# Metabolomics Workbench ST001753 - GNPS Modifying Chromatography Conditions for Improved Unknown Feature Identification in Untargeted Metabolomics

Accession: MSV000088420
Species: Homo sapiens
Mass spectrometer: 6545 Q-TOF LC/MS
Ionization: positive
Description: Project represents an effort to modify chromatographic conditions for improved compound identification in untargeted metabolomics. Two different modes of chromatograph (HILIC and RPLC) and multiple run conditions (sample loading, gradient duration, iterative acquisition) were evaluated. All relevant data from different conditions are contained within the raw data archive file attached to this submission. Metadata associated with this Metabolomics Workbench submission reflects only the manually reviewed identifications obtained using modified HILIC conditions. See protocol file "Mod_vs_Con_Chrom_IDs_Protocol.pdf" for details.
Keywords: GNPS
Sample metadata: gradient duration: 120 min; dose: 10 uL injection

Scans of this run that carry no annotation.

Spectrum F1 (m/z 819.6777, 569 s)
++++ above 50% of base peak: m/z 184.074, 185.079
+++ 15-50%: m/z 59.045, 117.089, 124.996, 761.580
++ 4-15%: m/z 125.004, 518.341, 612.612, 636.575, 759.313, 760.449, 760.518, 803.472

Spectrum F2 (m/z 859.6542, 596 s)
++++ above 50% of base peak: m/z 184.073
+++ 15-50%: m/z 98.095, 499.465, 599.484, 859.657
++ 4-15%: m/z 227.083, 228.078, 460.483, 657.493, 674.503, 703.538, 771.612, 783.653, 841.526

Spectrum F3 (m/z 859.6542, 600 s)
++++ above 50% of base peak: m/z 184.073
+++ 15-50%: m/z 228.079, 859.657
++ 4-15%: m/z 186.073, 266.217, 324.262, 599.508, 616.483, 673.539, 714.537, 783.626, 801.684, 825.190, 841.631

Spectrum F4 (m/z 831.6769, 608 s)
++++ above 50% of base peak: m/z 184.071
+++ 15-50%: m/z 185.075
++ 4-15%: m/z 73.065, 86.096, 146.978, 186.076, 534.385, 757.544, 813.533, 813.656
+ below 4%: m/z 162.952, 772.552, 773.565, 774.373

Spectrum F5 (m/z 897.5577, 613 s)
++++ above 50% of base peak: m/z 823.604
+++ 15-50%: m/z 813.605, 838.509
++ 4-15%: m/z 83.073, 86.097, 292.845, 692.430, 762.514, 764.536, 811.610, 813.557, 838.552, 848.480, 879.634

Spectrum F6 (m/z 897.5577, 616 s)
++++ above 50% of base peak: m/z 823.610
+++ 15-50%: m/z 811.608, 813.611
++ 4-15%: m/z 86.098, 125.000, 561.298, 562.324, 739.523, 764.536, 821.587, 837.621
+ below 4%: m/z 208.899, 771.567, 811.537

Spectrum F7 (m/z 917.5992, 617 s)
++++ above 50% of base peak: m/z 849.573, 849.609
+++ 15-50%: m/z 290.832, 582.298, 658.724, 769.569, 833.510, 833.582, 833.632, 833.680, 841.631
++ 4-15%: m/z 339.012, 658.744, 900.716

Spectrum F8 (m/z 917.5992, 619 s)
++++ above 50% of base peak: m/z 582.292, 710.484, 833.597, 833.646, 844.621, 849.624
+++ 15-50%: m/z 628.682, 732.501, 769.558, 841.642, 895.575
++ 4-15%: m/z 282.818, 798.013, 900.680

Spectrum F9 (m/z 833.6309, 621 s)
++++ above 50% of base peak: m/z 184.071, 833.624
+++ 15-50%: m/z 185.077, 290.846, 582.290, 774.512, 774.574, 816.573
++ 4-15%: m/z 648.959, 659.500, 749.927, 759.537, 775.720, 786.627

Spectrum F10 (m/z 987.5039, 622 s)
++++ above 50% of base peak: m/z 456.339, 562.416, 755.550, 819.576, 829.636
+++ 15-50%: m/z 310.234, 534.424, 606.626, 702.626, 771.550, 779.546, 819.036, 901.539, 954.502

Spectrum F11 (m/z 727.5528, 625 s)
++++ above 50% of base peak: m/z 184.073
+++ 15-50%: m/z 668.442
++ 4-15%: m/z 559.295
+ below 4%: m/z 162.954, 544.455

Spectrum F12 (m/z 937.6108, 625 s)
++++ above 50% of base peak: m/z 769.563, 853.653
+++ 15-50%: m/z 851.642
++ 4-15%: m/z 290.841, 670.566, 710.485, 767.550, 770.568, 794.579, 838.444
+ below 4%: m/z 526.749, 851.539, 852.479

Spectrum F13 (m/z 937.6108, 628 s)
++++ above 50% of base peak: m/z 769.559, 853.650
+++ 15-50%: m/z 86.095
++ 4-15%: m/z 162.956, 376.810, 710.485, 767.550, 770.564, 794.581, 851.644, 853.579
+ below 4%: m/z 670.582, 770.378, 828.491

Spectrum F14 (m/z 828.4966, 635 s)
++++ above 50% of base peak: m/z 742.532, 744.535
+++ 15-50%: m/z 184.074, 742.489, 743.536
++ 4-15%: m/z 86.093, 162.954, 164.952, 185.077, 560.465, 683.458, 685.466, 768.560, 769.549

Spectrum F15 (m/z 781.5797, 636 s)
++++ above 50% of base peak: m/z 184.072
+++ 15-50%: m/z 722.490
++ 4-15%: m/z 44.049, 98.978, 162.954, 530.213, 598.506, 722.451, 723.494
+ below 4%: m/z 221.097, 566.959, 598.474, 598.543, 678.459

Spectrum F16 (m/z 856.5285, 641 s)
++++ above 50% of base peak: m/z 770.567, 772.566
++ 4-15%: m/z 165.957, 352.715, 458.774, 708.475, 711.479, 712.479, 713.489, 714.496, 769.556, 797.580
+ below 4%: m/z 587.501, 771.580

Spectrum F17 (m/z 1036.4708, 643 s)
++++ above 50% of base peak: m/z 532.700, 542.732, 700.619
+++ 15-50%: m/z 364.776, 448.737, 458.774, 616.665, 769.560, 784.589, 858.506, 868.552
++ 4-15%: m/z 532.644, 739.069, 854.485

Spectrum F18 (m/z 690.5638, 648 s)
++++ above 50% of base peak: m/z 184.072
+++ 15-50%: m/z 185.076
++ 4-15%: m/z 270.785, 280.818, 606.293, 672.541, 690.560
+ below 4%: m/z 55.053, 104.107, 290.840, 354.746, 438.707, 606.336, 607.288

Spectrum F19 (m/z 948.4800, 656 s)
++++ above 50% of base peak: m/z 122.919, 290.847, 610.628
+++ 15-50%: m/z 162.953, 206.881, 261.166, 356.746, 358.744, 440.706, 450.746, 534.271, 560.386, 628.686, 878.575

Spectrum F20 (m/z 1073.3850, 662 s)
++++ above 50% of base peak: m/z 293.852, 741.491, 741.521, 786.591, 1036.475
+++ 15-50%: m/z 290.841, 564.327, 598.286, 598.328, 606.282, 741.376, 743.550, 862.508, 1036.541

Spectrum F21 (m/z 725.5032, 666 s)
++++ above 50% of base peak: m/z 558.293, 666.417, 666.471, 725.497
+++ 15-50%: m/z 45.033, 499.227, 558.252
++ 4-15%: m/z 394.857, 499.145, 542.454, 666.343
+ below 4%: m/z 558.389, 666.554, 666.639

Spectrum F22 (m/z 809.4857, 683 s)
++++ above 50% of base peak: m/z 558.297, 725.496
+++ 15-50%: m/z 96.926, 499.218, 741.538, 750.523, 804.771
++ 4-15%: m/z 673.612
+ below 4%: m/z 187.228, 272.965, 499.306, 526.652, 725.612

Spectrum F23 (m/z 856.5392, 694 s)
++++ above 50% of base peak: m/z 59.049, 114.893, 184.071, 358.747
+++ 15-50%: m/z 432.667, 536.700, 602.596, 838.462
++ 4-15%: m/z 59.071, 114.921, 440.710, 442.698, 534.706, 582.293

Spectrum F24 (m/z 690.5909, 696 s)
++++ above 50% of base peak: m/z 112.895, 184.072, 280.816, 354.749, 606.296
+++ 15-50%: m/z 87.098, 104.107, 185.074, 270.785, 290.843, 438.713, 547.215, 607.292
++ 4-15%: m/z 196.854

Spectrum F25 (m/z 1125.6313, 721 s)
++++ above 50% of base peak: m/z 1125.631
+++ 15-50%: m/z 582.296
++ 4-15%: m/z 104.109, 523.215, 532.227, 534.276, 558.293, 562.320, 582.250, 584.308, 606.284, 647.388, 933.039, 1041.617

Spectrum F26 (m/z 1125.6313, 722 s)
++++ above 50% of base peak: m/z 1125.626
+++ 15-50%: m/z 582.295
++ 4-15%: m/z 104.107, 534.291, 558.297, 559.291, 560.315, 606.294, 630.425, 977.846
+ below 4%: m/z 523.221, 535.294, 608.306, 1040.578

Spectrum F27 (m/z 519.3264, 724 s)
++++ above 50% of base peak: m/z 104.107, 184.073
++ 4-15%: m/z 86.094, 105.111, 460.247, 502.330, 519.327
+ below 4%: m/z 185.077, 375.370

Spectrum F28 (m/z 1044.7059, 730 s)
++++ above 50% of base peak: m/z 1044.711
++ 4-15%: m/z 112.895, 184.072, 217.187, 520.348, 521.348, 522.356, 524.291, 524.368, 560.309, 562.321, 674.411
+ below 4%: m/z 297.151, 497.216

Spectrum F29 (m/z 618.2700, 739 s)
++++ above 50% of base peak: m/z 534.293, 544.333, 558.296, 560.296
+++ 15-50%: m/z 184.072, 202.126, 266.091, 338.692, 480.324, 499.282, 521.386
++ 4-15%: m/z 313.271, 520.342, 539.536

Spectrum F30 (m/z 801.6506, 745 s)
++++ above 50% of base peak: m/z 184.072
+++ 15-50%: m/z 801.655
++ 4-15%: m/z 86.097, 185.071, 219.115, 534.297
+ below 4%: m/z 183.228, 496.331, 544.342, 635.532

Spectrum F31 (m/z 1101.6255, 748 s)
++++ above 50% of base peak: m/z 104.107, 1101.625
+++ 15-50%: m/z 560.259, 564.321, 582.299, 606.297, 803.686
++ 4-15%: m/z 98.068, 104.134, 504.195, 558.283, 560.306, 606.339, 1025.672

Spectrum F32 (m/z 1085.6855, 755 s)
++++ above 50% of base peak: m/z 1085.682
+++ 15-50%: m/z 562.327
++ 4-15%: m/z 60.080, 104.105, 503.237, 522.355, 558.299, 560.317, 561.319, 564.319, 1067.652
+ below 4%: m/z 184.074, 542.333, 562.280

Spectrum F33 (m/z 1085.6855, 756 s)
++++ above 50% of base peak: m/z 104.107, 562.324, 1085.672
+++ 15-50%: m/z 505.249, 542.307, 544.338, 561.312
++ 4-15%: m/z 184.068, 522.356, 535.293, 563.329, 564.435, 1067.157, 1067.634

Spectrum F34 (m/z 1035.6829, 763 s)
++++ above 50% of base peak: m/z 125.000, 494.316, 510.348, 525.370
+++ 15-50%: m/z 508.335, 508.363, 511.360, 558.297
++ 4-15%: m/z 184.144, 419.008, 441.231, 516.300, 575.818, 582.474

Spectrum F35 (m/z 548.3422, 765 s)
++++ above 50% of base peak: m/z 104.108
+++ 15-50%: m/z 184.074, 286.104, 489.241
++ 4-15%: m/z 105.111, 123.083, 125.000, 162.952, 187.086, 258.111, 284.108, 530.352
+ below 4%: m/z 59.062, 72.076

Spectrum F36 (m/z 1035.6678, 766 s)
++++ above 50% of base peak: m/z 962.096, 1035.674
+++ 15-50%: m/z 104.107, 468.255, 492.297, 542.304
++ 4-15%: m/z 503.290, 516.322, 516.362, 525.371, 556.195, 796.498, 835.087, 902.371

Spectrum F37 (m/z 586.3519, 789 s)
++++ above 50% of base peak: m/z 104.124, 184.093, 568.354
+++ 15-50%: m/z 86.109, 166.079, 182.100, 184.074, 202.996, 260.789, 262.074, 266.113, 302.961, 344.091, 362.101

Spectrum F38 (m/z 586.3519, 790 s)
++++ above 50% of base peak: m/z 104.125, 184.092
+++ 15-50%: m/z 75.060, 86.110, 262.068, 311.299, 362.099, 568.350
++ 4-15%: m/z 181.044, 182.089, 195.195, 208.096, 313.290, 344.094

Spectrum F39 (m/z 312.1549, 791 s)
++++ above 50% of base peak: m/z 232.120, 250.128, 278.124
+++ 15-50%: m/z 150.079, 187.092, 205.109, 218.102, 233.103, 249.144, 260.116, 277.141, 277.199
++ 4-15%: m/z 164.121, 267.067

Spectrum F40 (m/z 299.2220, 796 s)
++++ above 50% of base peak: m/z 43.071, 71.106, 81.091, 155.092
+++ 15-50%: m/z 85.120, 106.086, 123.102, 127.098, 155.110, 184.096
++ 4-15%: m/z 45.050, 79.073, 236.129, 253.206

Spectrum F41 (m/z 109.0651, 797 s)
++++ above 50% of base peak: m/z 53.048, 68.060
+++ 15-50%: m/z 41.047, 81.078, 82.073
++ 4-15%: m/z 68.084, 77.048

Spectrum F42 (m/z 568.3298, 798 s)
++++ above 50% of base peak: m/z 59.082, 104.117, 184.084
+++ 15-50%: m/z 114.902, 222.101, 258.122, 299.125, 312.132, 412.219
++ 4-15%: m/z 124.997, 286.115, 307.275, 354.179, 356.098

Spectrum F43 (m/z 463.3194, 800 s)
++++ above 50% of base peak: m/z 45.047, 67.057, 377.234, 410.980, 463.316
+++ 15-50%: m/z 184.065, 201.172, 217.101, 307.117, 389.095
++ 4-15%: m/z 45.069, 205.860
+ below 4%: m/z 182.992, 217.163

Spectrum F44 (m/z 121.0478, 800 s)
++++ above 50% of base peak: m/z 65.040, 78.988, 93.036
++ 4-15%: m/z 67.033
+ below 4%: m/z 65.096, 79.018, 93.085

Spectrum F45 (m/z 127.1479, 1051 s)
++++ above 50% of base peak: m/z 81.069
+++ 15-50%: m/z 67.054, 79.053
++ 4-15%: m/z 55.018
+ below 4%: m/z 82.080

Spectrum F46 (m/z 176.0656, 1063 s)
++++ above 50% of base peak: m/z 42.994, 60.053
+++ 15-50%: m/z 99.011, 102.059, 103.005, 107.017, 117.016
++ 4-15%: m/z 55.024, 102.076
+ below 4%: m/z 43.018, 43.028, 60.089, 102.094

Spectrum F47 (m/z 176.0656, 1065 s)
++++ above 50% of base peak: m/z 57.007, 60.054, 98.952
+++ 15-50%: m/z 45.033
++ 4-15%: m/z 98.980
+ below 4%: m/z 60.088, 71.055, 99.000

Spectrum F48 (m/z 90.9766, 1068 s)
++++ above 50% of base peak: m/z 65.011, 66.006
+++ 15-50%: m/z 62.900
++ 4-15%: m/z 62.907, 65.040

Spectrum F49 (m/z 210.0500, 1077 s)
++++ above 50% of base peak: m/z 46.041, 58.040, 118.960
+++ 15-50%: m/z 46.053, 118.981, 180.083
+ below 4%: m/z 155.820

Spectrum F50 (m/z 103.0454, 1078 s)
++++ above 50% of base peak: m/z 77.009
+++ 15-50%: m/z 42.994
++ 4-15%: m/z 50.998
+ below 4%: m/z 41.013, 45.009, 57.006, 58.039, 84.999

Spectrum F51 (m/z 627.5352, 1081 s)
++++ above 50% of base peak: m/z 341.270
+++ 15-50%: m/z 121.067, 175.112, 203.145
++ 4-15%: m/z 55.027, 67.025, 69.040, 85.033, 85.071, 95.051, 97.031, 105.034, 205.145, 329.047

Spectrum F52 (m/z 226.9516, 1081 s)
++++ above 50% of base peak: m/z 90.948
+++ 15-50%: m/z 100.081
++ 4-15%: m/z 90.979, 91.120, 100.109, 122.063, 181.199
+ below 4%: m/z 91.044, 219.949

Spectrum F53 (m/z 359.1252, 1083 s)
++++ above 50% of base peak: m/z 177.052, 341.082
+++ 15-50%: m/z 146.055, 239.065
++ 4-15%: m/z 190.056, 221.050, 222.033, 323.069
+ below 4%: m/z 177.110, 207.061, 284.711, 341.159

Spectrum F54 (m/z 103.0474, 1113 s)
++++ above 50% of base peak: m/z 77.009
+++ 15-50%: m/z 42.994, 50.997
++ 4-15%: m/z 41.015, 57.007, 84.998
+ below 4%: m/z 59.045

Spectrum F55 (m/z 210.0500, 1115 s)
++++ above 50% of base peak: m/z 117.954, 118.961
+++ 15-50%: m/z 93.037
++ 4-15%: m/z 189.244, 204.939

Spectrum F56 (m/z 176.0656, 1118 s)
++++ above 50% of base peak: m/z 41.015
++ 4-15%: m/z 41.044, 45.954, 158.010

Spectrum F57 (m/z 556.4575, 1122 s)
++++ above 50% of base peak: m/z 71.057, 132.069
+++ 15-50%: m/z 57.044, 85.070, 86.067, 127.116, 155.036
++ 4-15%: m/z 89.027, 227.166, 281.175
+ below 4%: m/z 89.037, 210.014, 217.980, 425.329

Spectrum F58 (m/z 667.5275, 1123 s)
++++ above 50% of base peak: m/z 59.033, 407.231
+++ 15-50%: m/z 314.260, 357.300, 361.239, 395.044, 514.126, 583.000
++ 4-15%: m/z 59.058, 307.823, 337.964, 395.071, 407.315, 483.373

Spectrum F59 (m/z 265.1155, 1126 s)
++++ above 50% of base peak: m/z 162.081, 177.051, 249.191
++ 4-15%: m/z 242.983

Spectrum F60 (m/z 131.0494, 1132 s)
++++ above 50% of base peak: m/z 77.009, 103.022
+++ 15-50%: m/z 42.018, 70.037
++ 4-15%: m/z 50.997, 62.902, 102.015
+ below 4%: m/z 42.034, 102.036

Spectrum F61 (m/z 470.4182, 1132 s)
++++ above 50% of base peak: m/z 45.021, 46.041
+++ 15-50%: m/z 57.042, 71.056, 155.035
++ 4-15%: m/z 59.034, 62.032, 85.072, 249.024, 351.087, 395.261, 449.380
+ below 4%: m/z 121.074, 428.059

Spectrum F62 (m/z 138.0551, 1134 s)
++++ above 50% of base peak: m/z 79.011, 92.018
+++ 15-50%: m/z 93.039, 94.034
++ 4-15%: m/z 79.047, 92.051, 92.065, 110.027
+ below 4%: m/z 92.099

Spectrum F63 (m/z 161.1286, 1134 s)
++++ above 50% of base peak: m/z 42.993, 60.054, 84.998, 103.007
+++ 15-50%: m/z 43.995, 72.052, 88.047, 102.052
++ 4-15%: m/z 57.006, 58.038, 59.046, 60.076, 61.001, 89.047

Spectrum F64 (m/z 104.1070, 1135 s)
++++ above 50% of base peak: m/z 58.038, 78.013
+++ 15-50%: m/z 50.998, 58.007, 60.052, 72.053, 77.009
++ 4-15%: m/z 42.994, 43.996, 51.999, 77.996
+ below 4%: m/z 58.068, 72.083

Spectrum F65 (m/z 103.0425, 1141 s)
++++ above 50% of base peak: m/z 77.009
+++ 15-50%: m/z 42.994, 57.007
++ 4-15%: m/z 50.998, 58.036, 84.997
+ below 4%: m/z 41.014, 46.987, 59.041

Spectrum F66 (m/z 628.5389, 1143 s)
++++ above 50% of base peak: m/z 341.271, 342.274
+++ 15-50%: m/z 57.043, 69.042, 71.057, 105.038, 109.069, 119.052, 203.143
++ 4-15%: m/z 85.070, 95.055, 121.067, 131.052, 344.233

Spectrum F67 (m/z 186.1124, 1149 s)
++++ above 50% of base peak: m/z 55.027, 67.026, 74.030, 86.067, 110.029, 142.026
+++ 15-50%: m/z 44.025, 70.036, 82.033, 113.027, 126.035, 130.119, 168.065
++ 4-15%: m/z 57.043

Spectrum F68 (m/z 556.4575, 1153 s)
++++ above 50% of base peak: m/z 132.068
+++ 15-50%: m/z 57.044, 71.057, 85.071, 86.066, 155.035
++ 4-15%: m/z 127.115, 281.177
+ below 4%: m/z 127.044, 538.122

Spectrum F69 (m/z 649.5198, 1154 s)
++++ above 50% of base peak: m/z 169.066, 184.036, 197.010, 277.255, 293.145, 529.470, 547.472
+++ 15-50%: m/z 159.083, 177.125, 264.222, 434.167, 547.507
++ 4-15%: m/z 176.029, 529.520

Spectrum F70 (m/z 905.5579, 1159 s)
++++ above 50% of base peak: m/z 627.511, 628.520
+++ 15-50%: m/z 57.042, 173.119, 251.094, 264.973, 288.194, 288.958, 421.236, 566.073, 600.480, 645.456, 645.494, 837.672

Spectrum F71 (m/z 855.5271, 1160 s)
++++ above 50% of base peak: m/z 249.023, 255.119, 623.169, 635.277
+++ 15-50%: m/z 161.083, 282.983, 363.092, 674.605, 682.344, 719.025, 765.430
++ 4-15%: m/z 486.304, 635.352

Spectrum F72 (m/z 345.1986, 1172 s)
++++ above 50% of base peak: m/z 124.987, 184.058
+++ 15-50%: m/z 58.039, 197.040, 229.016
++ 4-15%: m/z 137.028, 182.975, 183.017, 184.111, 192.003, 210.008, 215.999, 288.085, 327.051

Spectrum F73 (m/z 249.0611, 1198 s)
++++ above 50% of base peak: m/z 117.955, 118.961, 141.070
+++ 15-50%: m/z 62.955, 203.047
++ 4-15%: m/z 119.014
+ below 4%: m/z 117.981

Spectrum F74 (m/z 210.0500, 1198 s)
++++ above 50% of base peak: m/z 66.968, 95.039, 109.068, 119.035, 137.034, 152.052
++ 4-15%: m/z 95.068, 137.079
+ below 4%: m/z 67.008, 95.084, 109.110

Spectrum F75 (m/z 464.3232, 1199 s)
++++ above 50% of base peak: m/z 123.047, 132.066, 132.948, 147.082, 184.059, 203.033, 253.015, 288.113, 288.178, 336.292
++ 4-15%: m/z 147.118, 249.202, 253.062, 288.237

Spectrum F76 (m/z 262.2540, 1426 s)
++++ above 50% of base peak: m/z 262.254
+++ 15-50%: m/z 214.216
++ 4-15%: m/z 67.055, 69.073, 95.072, 111.039, 158.065, 260.240
+ below 4%: m/z 82.066, 182.177, 219.745

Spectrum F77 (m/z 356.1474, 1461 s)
++++ above 50% of base peak: m/z 104.110, 184.058
+++ 15-50%: m/z 162.039
++ 4-15%: m/z 72.088, 148.104, 150.093, 160.026, 173.068, 211.027, 217.033, 258.077, 338.041
+ below 4%: m/z 186.897, 279.026

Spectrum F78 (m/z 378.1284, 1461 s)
++++ above 50% of base peak: m/z 104.110, 319.004
+++ 15-50%: m/z 86.102
++ 4-15%: m/z 146.974, 179.993, 184.075, 195.047, 226.942, 292.080, 319.350
+ below 4%: m/z 195.974, 217.032, 262.219, 300.987

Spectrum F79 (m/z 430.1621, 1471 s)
++++ above 50% of base peak: m/z 430.162
+++ 15-50%: m/z 117.090, 282.133
++ 4-15%: m/z 133.086, 169.143, 206.103, 239.145
+ below 4%: m/z 115.092, 268.701, 282.189, 285.185

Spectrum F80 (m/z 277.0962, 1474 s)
++++ above 50% of base peak: m/z 165.127
+++ 15-50%: m/z 188.089

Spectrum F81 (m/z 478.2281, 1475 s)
++++ above 50% of base peak: m/z 87.044, 155.142, 239.109, 249.103, 478.222
+++ 15-50%: m/z 103.080, 113.060, 315.139, 398.124, 443.149
++ 4-15%: m/z 155.195, 186.133, 277.121, 304.102

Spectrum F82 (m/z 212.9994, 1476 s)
++++ above 50% of base peak: m/z 70.066
+++ 15-50%: m/z 121.101, 155.142
++ 4-15%: m/z 131.082, 198.104

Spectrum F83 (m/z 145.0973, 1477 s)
++++ above 50% of base peak: m/z 101.122
+++ 15-50%: m/z 56.049
++ 4-15%: m/z 43.956

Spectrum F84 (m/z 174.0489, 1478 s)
++++ above 50% of base peak: m/z 114.110
+++ 15-50%: m/z 58.067, 83.069, 90.036, 101.014
++ 4-15%: m/z 71.068, 114.153, 130.017, 146.068
+ below 4%: m/z 58.993, 101.043

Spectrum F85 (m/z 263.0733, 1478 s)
++++ above 50% of base peak: m/z 181.106
+++ 15-50%: m/z 95.059, 135.109, 148.073, 235.083
++ 4-15%: m/z 181.157
+ below 4%: m/z 148.107, 181.190

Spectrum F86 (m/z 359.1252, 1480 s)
++++ above 50% of base peak: m/z 359.124
+++ 15-50%: m/z 177.088
++ 4-15%: m/z 157.101, 204.061, 222.071, 239.100, 341.109
+ below 4%: m/z 83.087, 177.123, 188.067, 221.084, 222.140, 340.358, 341.127

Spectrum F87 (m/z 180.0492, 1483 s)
++++ above 50% of base peak: m/z 78.985, 109.066
+++ 15-50%: m/z 95.078, 133.064, 163.030
++ 4-15%: m/z 109.086
+ below 4%: m/z 79.029, 95.122, 109.115

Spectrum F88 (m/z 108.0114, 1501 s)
++++ above 50% of base peak: m/z 44.049, 80.049
++ 4-15%: m/z 44.152, 44.184, 44.533
+ below 4%: m/z 80.084

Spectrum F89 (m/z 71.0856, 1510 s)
++++ above 50% of base peak: m/z 41.041, 43.055
+++ 15-50%: m/z 42.034
++ 4-15%: m/z 43.077
+ below 4%: m/z 41.075, 43.088

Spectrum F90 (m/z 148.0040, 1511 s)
++++ above 50% of base peak: m/z 66.043, 102.037, 102.089, 130.065
+++ 15-50%: m/z 94.933
++ 4-15%: m/z 66.078, 102.109, 130.101

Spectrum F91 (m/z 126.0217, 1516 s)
++++ above 50% of base peak: m/z 44.048
++ 4-15%: m/z 79.053
